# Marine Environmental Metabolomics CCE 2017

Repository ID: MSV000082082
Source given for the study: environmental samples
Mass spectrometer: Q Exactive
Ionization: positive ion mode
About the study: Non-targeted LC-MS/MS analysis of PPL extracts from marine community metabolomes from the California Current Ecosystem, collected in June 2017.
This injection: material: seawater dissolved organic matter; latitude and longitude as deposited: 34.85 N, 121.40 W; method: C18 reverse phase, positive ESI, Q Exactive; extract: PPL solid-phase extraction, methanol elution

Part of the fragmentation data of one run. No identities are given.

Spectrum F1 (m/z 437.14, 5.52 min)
```text
183.117 109
195.117 114
211.113 119
213.091 133
215.108 131
227.108 140
239.108 123
241.123 144
253.122 209
267.138 166
271.095 110
281.117 128
283.133 123
285.112 187
295.132 167
299.091 121
299.128 145
309.147 123
313.107 138
313.143 220
317.139 132
323.128 124
327.124 161
327.153 139
341.101 114
341.139 234
355.154 166
359.151 173
373.122 118
373.169 200
387.148 141
401.160 177
405.163 155
419.132 141
419.178 241
437.142 999
```

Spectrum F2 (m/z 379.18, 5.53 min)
```text
143.086 302
157.101 328
171.117 397
199.112 448
211.112 327
213.092 430
213.127 380
227.107 459
229.123 373
241.086 298
241.122 412
245.117 366
255.101 343
255.138 504
259.132 319
269.117 411
269.151 396
273.113 412
273.146 390
283.097 309
283.133 455
287.128 463
297.148 462
301.107 478
301.144 541
315.123 634
315.159 662
319.120 370
333.133 406
333.171 379
343.155 564
347.113 348
347.153 316
361.129 556
361.167 781
379.179 999
```

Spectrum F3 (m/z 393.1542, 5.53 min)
```text
145.101 129
157.101 135
161.096 130
171.117 145
173.096 128
197.097 123
199.112 151
211.111 125
213.091 152
213.127 126
225.129 127
227.107 224
241.122 207
243.137 148
245.117 145
255.102 236
255.138 199
259.133 127
269.117 204
269.150 123
273.113 156
283.133 196
287.127 227
297.112 185
301.144 210
311.127 136
315.123 289
329.139 319
329.175 163
333.134 163
347.150 261
357.133 229
361.129 215
375.141 342
375.189 189
393.154 999
```

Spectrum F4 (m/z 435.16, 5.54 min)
```text
133.102 416
157.102 356
173.096 460
197.098 397
199.113 377
211.113 384
223.113 368
225.129 410
227.108 359
237.129 366
239.108 413
253.124 347
265.121 450
267.139 480
269.119 591
283.135 490
297.113 481
311.130 703
311.166 419
315.125 390
325.109 339
325.146 497
329.141 447
339.125 485
343.157 488
353.142 356
353.178 461
357.136 619
357.175 357
371.150 753
375.145 489
389.163 580
399.147 356
403.139 596
417.151 999
417.210 420
```

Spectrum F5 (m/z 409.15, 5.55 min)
```text
157.101 139
173.096 148
199.112 155
201.091 129
211.112 154
215.107 147
227.107 180
229.122 132
239.107 156
241.122 133
243.101 178
253.124 157
257.117 193
267.138 136
271.097 157
271.133 143
285.112 218
285.148 164
299.128 184
303.123 165
313.107 170
313.144 185
317.139 155
327.159 155
331.118 253
331.155 137
345.135 192
345.171 167
349.127 165
359.110 129
363.145 201
373.168 165
377.123 149
391.133 267
391.185 195
409.148 999
```

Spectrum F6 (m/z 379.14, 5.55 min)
```text
157.102 154
171.117 135
173.096 130
183.117 133
185.096 143
199.112 145
213.091 168
213.128 167
215.107 132
227.107 185
229.122 131
231.102 151
241.122 187
245.117 141
255.102 182
255.138 210
259.133 130
269.117 169
269.153 158
273.112 241
273.148 157
283.132 151
287.128 222
297.148 163
301.107 181
301.144 180
315.122 185
315.159 329
333.133 178
333.171 169
343.155 259
347.117 140
347.159 176
361.129 214
361.167 320
379.138 999
```

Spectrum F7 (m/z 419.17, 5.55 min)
```text
109.065 114
119.086 98
123.080 88
135.080 87
145.101 100
147.081 97
169.101 90
175.076 88
181.102 95
185.096 98
189.091 92
197.133 96
199.112 111
211.112 118
215.107 95
227.108 105
241.123 96
253.124 120
267.138 94
281.117 113
285.150 89
295.133 128
299.130 88
313.143 175
323.127 102
327.124 92
327.160 124
337.143 111
341.139 140
355.155 224
359.153 90
373.166 228
383.147 163
387.151 159
401.160 303
419.172 999
```

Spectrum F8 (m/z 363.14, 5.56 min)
```text
157.101 528
159.117 431
169.101 486
171.117 497
173.096 426
183.117 517
187.112 413
197.096 534
197.132 564
199.112 432
211.112 851
213.127 479
215.106 469
225.092 483
225.127 633
227.106 423
229.122 777
239.107 790
243.101 492
243.138 615
253.122 645
257.118 696
257.153 498
271.133 778
285.112 695
285.148 466
299.127 870
299.164 760
303.128 668
317.138 869
317.175 583
327.122 477
327.160 671
331.125 706
345.134 999
345.171 894
```

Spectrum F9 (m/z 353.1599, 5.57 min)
```text
135.080 336
157.101 434
159.081 408
161.096 333
173.096 470
187.076 326
187.112 565
201.091 442
201.127 411
203.107 366
211.112 329
215.107 613
219.102 356
229.087 355
229.122 830
243.102 453
243.138 512
245.154 354
247.096 430
247.132 466
257.117 578
261.111 395
261.149 324
271.133 466
275.092 385
275.128 817
289.108 391
289.143 717
293.138 386
303.123 420
307.154 515
317.139 724
321.138 434
335.112 384
335.149 999
353.162 844
```

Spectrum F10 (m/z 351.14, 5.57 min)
```text
145.102 180
157.101 261
159.117 224
171.117 271
173.096 199
185.096 291
185.132 202
187.112 185
199.112 281
203.106 250
213.091 238
213.127 210
217.122 278
227.107 337
229.122 225
231.101 281
231.138 199
241.122 223
245.117 378
255.101 192
259.133 397
269.120 182
269.151 212
273.112 434
273.148 210
287.128 439
287.164 265
291.124 277
301.107 184
305.138 456
315.122 223
315.159 249
319.122 241
333.134 530
333.170 245
351.144 999
```

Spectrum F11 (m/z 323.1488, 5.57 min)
```text
119.086 211
133.101 253
145.101 357
147.081 201
157.101 345
159.080 294
159.117 275
161.096 274
171.117 339
173.096 280
173.132 221
175.076 219
175.112 300
185.096 280
187.112 264
189.091 441
189.127 226
199.112 309
203.070 209
203.107 380
213.127 205
217.086 270
217.122 549
227.106 273
231.101 318
231.137 329
245.116 532
259.132 472
263.126 253
277.107 202
277.144 447
287.128 419
287.164 200
291.126 241
305.138 624
323.150 999
```

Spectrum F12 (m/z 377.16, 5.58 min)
```text
119.085 163
143.086 127
157.101 146
159.081 120
161.096 118
169.101 135
171.117 144
173.096 148
183.117 158
195.117 122
197.133 125
211.112 212
215.107 174
225.092 124
225.128 166
227.107 147
229.122 163
239.107 176
243.138 161
253.122 250
257.116 152
267.138 172
271.097 128
271.133 231
281.116 130
285.148 255
295.132 151
299.128 249
313.143 299
317.141 235
331.154 338
341.139 204
345.141 138
359.111 121
359.150 360
377.161 999
```

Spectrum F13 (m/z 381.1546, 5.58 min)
```text
157.101 252
171.117 211
173.096 213
187.112 239
197.096 201
199.112 194
201.091 304
211.112 251
213.127 214
215.107 316
229.122 334
239.107 211
243.101 358
243.138 251
257.117 411
257.153 215
261.112 233
271.098 229
271.133 311
275.128 326
285.112 337
285.148 205
289.108 202
289.143 314
299.127 264
303.123 480
317.138 480
321.134 274
331.118 254
335.149 431
345.133 338
345.170 241
349.132 319
363.144 569
363.182 227
381.154 999
```

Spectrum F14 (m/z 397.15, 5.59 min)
```text
157.101 270
185.096 282
187.112 272
189.091 340
199.111 272
203.107 291
213.092 347
215.106 304
227.108 310
229.123 311
231.102 397
241.122 273
245.117 283
259.096 355
259.132 255
273.112 474
277.107 251
287.127 363
291.123 317
301.106 340
301.143 420
305.102 248
315.122 252
315.158 333
319.118 449
319.154 273
333.133 421
337.127 253
347.113 296
351.145 329
361.129 280
361.166 326
365.121 252
379.133 372
379.183 291
397.147 999
```

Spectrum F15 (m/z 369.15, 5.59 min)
```text
119.085 383
147.081 380
157.101 499
159.117 399
161.096 380
171.117 401
173.096 443
185.096 484
187.111 490
189.091 489
199.112 443
201.127 415
203.107 588
213.091 464
217.087 460
217.122 607
227.107 639
231.101 999
231.137 368
245.117 748
259.096 534
259.133 573
263.126 415
273.112 819
277.144 477
287.127 498
291.122 974
301.107 393
305.138 825
309.134 366
319.118 599
323.150 406
333.132 672
337.132 406
351.144 732
369.150 652
```

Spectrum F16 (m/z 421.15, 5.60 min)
```text
107.086 85
159.080 87
171.117 86
211.112 85
223.113 97
225.127 89
227.107 95
239.107 86
241.122 118
255.100 94
255.138 90
269.118 111
269.154 102
279.138 84
283.097 85
283.133 147
297.112 105
297.149 150
311.127 103
311.163 91
315.122 85
315.159 95
325.107 86
325.144 132
329.139 108
339.160 90
343.119 144
343.151 126
357.133 119
357.171 179
375.140 92
385.168 156
389.170 101
403.138 117
403.182 231
421.148 999
```

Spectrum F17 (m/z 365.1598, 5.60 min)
```text
145.101 232
157.101 340
161.096 221
171.117 298
173.096 263
185.096 300
187.112 228
189.091 258
199.112 448
203.106 285
213.092 322
213.127 347
215.107 285
217.123 305
227.107 416
227.143 226
231.101 241
241.122 543
245.117 292
255.138 383
259.133 380
269.117 391
273.113 302
273.148 326
283.133 384
287.128 540
291.124 241
301.144 650
305.140 383
315.123 236
319.154 542
329.138 529
333.138 323
347.150 736
347.187 221
365.162 999
```

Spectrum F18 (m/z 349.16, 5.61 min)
```text
145.101 374
157.101 559
171.117 422
173.096 487
183.117 407
185.096 406
185.133 378
187.112 443
197.132 361
199.112 351
201.091 579
201.128 356
211.112 460
215.106 473
225.128 539
227.107 353
229.086 634
229.121 655
239.107 351
243.101 575
243.138 631
257.116 398
257.152 452
271.102 440
271.133 554
275.129 384
285.113 370
285.148 811
289.107 999
289.147 450
303.122 528
303.159 899
313.143 587
317.143 341
331.117 564
331.155 972
```

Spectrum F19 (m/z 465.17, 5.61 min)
```text
83.049 132
95.049 137
109.065 136
157.102 143
159.081 129
161.096 124
171.117 128
173.096 171
177.091 126
203.107 138
215.107 153
217.086 123
223.112 127
227.107 153
253.125 182
255.102 149
267.138 165
281.117 200
295.133 148
299.127 133
309.112 142
309.148 131
323.128 125
327.123 161
341.139 209
355.155 134
369.132 223
387.146 284
401.162 126
405.157 151
415.142 153
429.147 170
433.154 234
447.161 225
447.346 210
465.175 999
```

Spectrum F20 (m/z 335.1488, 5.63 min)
```text
143.085 160
145.101 187
157.102 206
159.081 167
159.117 221
161.096 150
169.101 176
171.117 175
173.096 239
183.117 197
185.133 166
187.076 165
187.112 323
197.097 186
197.133 175
201.091 241
211.113 217
215.107 310
225.128 200
227.143 158
229.086 159
229.122 397
243.102 211
243.138 307
253.123 158
257.117 418
271.133 416
271.169 186
275.129 311
289.144 512
299.127 283
299.163 153
303.127 153
317.139 616
317.175 244
335.150 999
```

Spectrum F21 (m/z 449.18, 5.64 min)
```text
135.080 393
145.102 343
157.101 452
161.096 352
173.096 410
197.096 361
199.112 360
223.113 381
237.128 415
239.107 358
251.106 360
253.122 382
265.123 519
267.101 363
267.138 378
269.118 481
279.137 530
283.132 535
293.117 339
297.113 371
307.132 362
311.128 467
325.144 591
339.159 382
343.154 433
353.139 483
357.135 426
367.154 439
371.152 725
385.170 787
389.163 396
403.176 399
413.159 790
417.166 717
431.172 999
447.349 626
```

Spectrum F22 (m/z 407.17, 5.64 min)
```text
157.101 123
171.116 124
173.096 129
199.112 128
211.112 129
213.092 149
213.128 128
223.113 135
225.128 129
227.107 194
241.122 222
255.103 134
255.137 217
265.123 166
269.118 196
283.133 236
287.128 137
297.112 133
297.148 223
301.107 126
301.143 182
311.128 209
315.124 145
315.159 186
325.144 183
329.140 222
343.155 332
347.152 162
357.133 144
361.126 123
361.165 190
371.147 232
375.150 167
389.122 138
389.162 342
407.171 999
```

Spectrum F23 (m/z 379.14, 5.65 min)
```text
171.117 157
173.096 148
185.097 125
185.133 130
213.128 157
215.107 139
227.107 195
227.143 138
229.121 151
241.086 126
241.122 213
255.101 181
255.138 223
269.118 160
269.150 140
273.112 178
273.146 148
283.100 149
283.129 155
287.128 210
287.164 134
297.148 158
301.107 234
301.144 172
315.123 202
315.159 320
319.119 138
319.151 157
333.133 152
333.170 211
343.155 269
347.115 132
347.155 146
361.128 211
361.166 342
379.137 999
```

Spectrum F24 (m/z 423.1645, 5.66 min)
```text
183.117 153
185.096 142
199.112 154
211.112 192
213.127 142
215.107 169
225.092 140
227.107 150
229.123 140
239.107 246
243.102 175
253.122 183
255.139 142
257.117 184
267.101 146
271.133 236
281.116 185
285.112 245
299.128 304
299.164 141
313.144 178
317.139 171
327.123 264
331.120 143
331.153 139
341.139 188
345.134 328
359.150 266
363.148 168
373.127 160
377.160 180
387.140 160
387.187 146
391.141 252
405.151 312
423.164 999
```

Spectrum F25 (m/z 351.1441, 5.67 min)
```text
143.086 199
157.102 287
161.097 204
171.117 233
173.097 223
185.096 254
187.112 230
189.091 274
199.112 330
201.127 212
203.107 296
213.091 298
213.127 243
217.122 295
227.107 381
227.142 216
229.122 236
231.101 277
231.137 202
241.123 248
245.117 335
255.101 230
259.095 194
259.132 330
273.113 387
273.148 212
287.128 479
287.164 264
291.123 340
305.138 487
315.122 260
315.159 220
319.122 216
333.133 568
333.170 289
351.144 999
```

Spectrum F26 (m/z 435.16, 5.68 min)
```text
119.086 486
159.081 436
171.117 439
173.097 478
199.112 458
211.111 598
227.107 450
237.128 437
239.107 466
241.122 598
251.106 453
255.101 559
265.122 467
269.118 678
283.133 435
293.117 497
297.113 608
297.149 541
311.128 635
325.144 658
329.139 645
339.125 478
339.160 430
343.155 697
353.176 596
357.134 887
371.149 739
371.188 462
375.145 515
385.126 494
389.158 654
399.136 561
399.182 427
403.140 938
417.150 999
417.198 553
```

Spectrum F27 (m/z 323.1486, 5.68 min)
```text
109.065 275
119.086 311
145.101 331
147.081 279
157.101 430
159.081 269
159.117 390
161.096 381
171.117 495
173.096 343
175.076 302
175.112 313
185.096 396
187.112 346
189.091 433
189.127 293
199.112 509
203.107 464
213.128 300
217.087 464
217.122 758
227.106 331
231.101 427
231.138 479
241.122 337
245.117 733
259.133 832
263.090 312
263.127 434
277.107 326
277.143 700
287.127 414
291.126 342
305.139 915
305.175 294
323.151 999
```

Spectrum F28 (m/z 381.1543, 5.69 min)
```text
145.101 225
157.101 297
159.080 250
171.117 276
173.096 301
185.096 233
187.111 300
199.112 262
201.091 320
213.128 223
215.107 414
225.092 242
229.122 348
239.108 249
243.101 381
243.137 309
257.117 539
261.111 258
271.133 314
275.128 351
285.112 344
289.144 345
299.128 402
299.164 235
303.123 507
317.138 559
317.175 298
321.134 282
331.118 279
335.149 408
345.134 321
345.171 294
349.131 361
363.144 559
363.183 249
381.154 999
```

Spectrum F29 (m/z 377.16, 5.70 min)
```text
157.101 132
169.101 115
171.117 136
173.096 125
183.117 126
197.097 125
197.133 160
201.091 118
211.112 210
215.107 148
225.127 184
227.106 130
229.122 135
239.107 165
239.143 132
243.102 126
243.138 133
253.122 245
255.138 129
257.118 154
267.138 187
269.154 120
271.133 307
281.117 135
285.114 117
285.149 214
295.132 127
299.128 240
313.143 339
317.140 196
331.154 318
341.139 180
345.137 153
359.150 365
359.189 115
377.160 999
```

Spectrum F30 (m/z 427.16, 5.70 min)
```text
109.065 302
159.081 316
185.095 318
187.113 310
189.091 319
199.111 363
201.091 421
205.087 325
215.107 414
227.108 349
229.123 439
231.102 367
243.102 414
257.117 375
261.110 363
271.096 467
271.129 375
275.127 313
285.112 535
289.108 331
299.127 293
303.122 516
313.106 341
313.144 407
317.102 440
317.138 354
331.117 459
331.154 400
345.134 321
349.126 532
363.145 378
377.118 371
391.131 315
395.130 355
409.145 534
427.159 999
```

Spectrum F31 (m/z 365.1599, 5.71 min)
```text
145.101 181
157.101 219
159.117 190
171.117 256
173.096 220
185.096 211
185.132 198
187.112 222
199.112 265
203.107 203
213.092 215
213.127 268
215.107 202
217.123 184
227.108 366
231.101 186
241.122 389
243.139 176
245.117 247
255.101 189
255.138 269
259.132 421
269.117 252
273.113 245
273.148 302
283.132 233
287.128 463
301.143 546
305.139 247
315.123 173
319.155 372
329.139 332
329.176 190
333.136 239
347.150 611
365.161 999
```

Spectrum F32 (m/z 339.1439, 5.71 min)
```text
133.101 362
145.101 433
157.101 405
159.080 406
159.117 376
161.096 374
171.117 351
173.096 663
175.112 434
177.091 339
187.075 336
187.112 578
191.107 407
201.091 631
201.127 389
205.086 344
205.123 395
215.107 819
217.123 376
219.101 560
233.117 820
243.101 532
247.095 375
247.132 385
261.112 884
275.128 717
275.164 358
279.122 603
289.107 554
293.138 603
303.122 399
303.158 459
307.116 451
321.133 795
321.169 396
339.143 999
```

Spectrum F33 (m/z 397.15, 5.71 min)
```text
157.101 263
161.096 241
173.096 308
187.112 241
189.091 297
203.107 270
213.091 304
215.107 250
217.086 267
227.107 307
231.102 344
241.123 247
245.117 342
255.101 254
255.138 254
259.097 334
259.133 268
273.112 406
273.149 279
287.092 252
287.128 354
291.123 300
301.107 372
301.143 348
305.139 244
315.123 258
315.159 263
319.118 443
319.155 303
333.133 331
333.170 260
351.144 289
361.167 276
379.133 342
379.183 308
397.146 999
```

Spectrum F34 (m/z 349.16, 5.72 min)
```text
143.085 380
145.101 329
157.101 584
159.117 308
171.117 484
173.096 329
183.117 436
185.096 404
187.112 410
197.132 474
199.111 385
201.090 398
203.107 343
211.112 382
215.107 596
225.128 532
229.086 470
229.122 586
239.143 321
243.100 453
243.138 558
257.117 562
257.153 531
271.101 399
271.131 554
285.112 428
285.148 770
289.108 519
289.145 482
303.123 605
303.159 690
313.143 505
317.105 386
317.138 339
331.117 529
331.155 999
```

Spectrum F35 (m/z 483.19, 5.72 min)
```text
83.049 271
109.065 223
119.086 240
147.081 338
153.054 236
157.101 252
161.096 214
165.055 221
173.096 277
175.076 268
177.091 228
197.096 234
201.092 235
239.107 303
243.102 256
257.118 218
269.117 218
283.131 214
285.112 280
299.127 293
311.126 218
313.106 213
313.143 215
327.123 310
341.138 352
345.134 243
355.119 241
359.149 239
369.133 299
387.143 286
405.157 250
415.138 225
447.348 435
451.165 225
465.178 293
483.195 999
```

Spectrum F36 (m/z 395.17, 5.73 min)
```text
145.101 341
157.101 398
171.117 340
185.096 286
187.112 357
199.111 371
201.091 315
203.107 294
211.112 318
215.107 496
225.128 391
229.086 295
229.123 499
243.102 500
243.138 432
245.117 313
253.123 301
257.117 468
271.133 693
285.112 416
285.149 392
289.144 409
299.128 530
303.124 417
303.159 286
313.143 434
317.102 321
317.139 609
331.154 603
335.149 400
345.135 363
349.165 399
359.150 524
363.148 419
377.160 768
395.172 999
```

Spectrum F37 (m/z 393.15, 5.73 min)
```text
157.101 123
159.081 102
173.096 114
185.096 111
199.112 112
211.113 112
213.091 108
223.113 115
225.128 110
227.107 180
229.122 139
241.123 157
245.117 109
255.102 135
255.138 145
259.133 117
269.117 189
273.112 104
283.133 141
287.128 180
297.112 175
297.148 115
301.143 180
311.127 127
315.122 220
315.159 108
329.139 262
329.175 119
333.135 165
347.150 182
357.133 124
357.168 121
361.132 165
375.142 256
375.186 151
393.154 999
```

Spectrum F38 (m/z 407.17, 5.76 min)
```text
171.117 166
195.118 124
197.097 130
197.132 126
199.113 129
201.091 143
211.112 138
213.091 131
213.127 148
225.128 147
227.107 178
237.128 193
239.107 136
241.123 238
255.102 152
255.138 234
269.117 213
269.151 139
283.133 242
287.128 177
297.148 196
301.143 220
311.128 173
315.123 153
315.159 173
325.144 200
329.103 125
329.139 300
343.155 274
347.150 160
357.135 191
361.167 181
371.150 195
375.148 205
389.161 322
407.171 999
```

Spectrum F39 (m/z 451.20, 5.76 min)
```text
109.065 669
147.080 622
185.096 714
197.096 674
211.111 637
227.106 664
229.121 821
239.108 716
253.124 827
255.139 679
267.138 891
269.116 639
269.154 661
281.117 652
281.152 635
285.111 817
295.130 782
299.127 730
313.105 822
313.141 953
327.121 911
327.158 713
345.133 627
355.120 708
355.154 791
369.168 710
373.125 999
373.171 851
387.138 925
401.119 717
415.174 663
419.127 886
419.175 791
433.143 651
433.186 952
447.346 615
```

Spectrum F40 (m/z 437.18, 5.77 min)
```text
173.096 437
183.116 477
199.112 447
211.112 512
215.107 453
227.107 510
239.107 481
243.100 429
253.123 731
255.139 424
257.117 495
267.102 446
267.137 419
271.133 516
281.117 606
281.153 458
285.112 491
285.149 544
295.133 636
299.128 649
313.107 486
313.143 771
327.123 468
327.159 643
341.139 729
345.134 458
345.172 467
355.155 540
359.150 896
369.135 413
373.167 671
377.161 432
387.147 717
401.159 919
405.166 540
419.173 999
```
